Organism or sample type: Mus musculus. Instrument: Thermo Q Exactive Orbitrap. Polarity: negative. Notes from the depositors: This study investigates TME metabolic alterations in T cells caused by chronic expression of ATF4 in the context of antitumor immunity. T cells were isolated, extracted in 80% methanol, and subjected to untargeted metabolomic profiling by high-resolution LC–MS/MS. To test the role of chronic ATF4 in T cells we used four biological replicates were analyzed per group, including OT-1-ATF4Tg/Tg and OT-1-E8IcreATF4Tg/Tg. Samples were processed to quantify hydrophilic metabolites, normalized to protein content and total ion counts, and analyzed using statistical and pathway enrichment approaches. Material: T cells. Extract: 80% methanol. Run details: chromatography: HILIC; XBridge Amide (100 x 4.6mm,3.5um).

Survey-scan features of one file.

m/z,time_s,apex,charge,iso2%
89.033,170,5.6e4,-,-
164.065,170,3.1e4,-,-
124.004,170,2.7e4,-,-
131.066,170,2.6e4,-,-
184.062,170,2.2e4,-,-
283.137,172,1.1e5,-,-
351.127,172,1.0e5,-,-
309.153,172,9.8e4,-,-
116.203,172,6.3e4,-,-
201.113,172,2.2e4,-,-
671.269,174,1.9e5,-,-
678.301,174,1.3e5,-,-
628.327,174,1.1e5,-,-
614.311,174,1.1e5,-,-
187.007,174,8.2e4,-,-
540.271,174,7.9e4,-,-
214.072,174,7.0e4,-,-
295.138,174,5.7e4,-,-
116.079,174,3.5e4,-,-
129.092,174,2.8e4,-,-
183.005,176,4.5e5,-,-
285.134,176,1.0e5,-,-
116.076,176,8.1e4,-,-
110.899,176,6.8e4,-,-
660.316,176,4.9e4,-,-
644.321,176,4.9e4,-,-
399.220,176,3.2e4,-,-
213.149,176,2.6e4,-,-
239.060,177,3.9e5,-,-
182.010,177,1.6e5,-,-
273.134,177,1.2e5,-,-
711.311,177,1.1e5,-,-
596.335,177,6.6e4,-,-
255.197,177,2.4e4,-,-
165.041,179,3.6e5,-,-
524.276,179,1.5e5,-,-
522.245,179,2.2e4,-,-
447.138,181,3.2e5,1,-
508.281,181,2.6e5,-,-
343.171,181,1.9e5,-,-
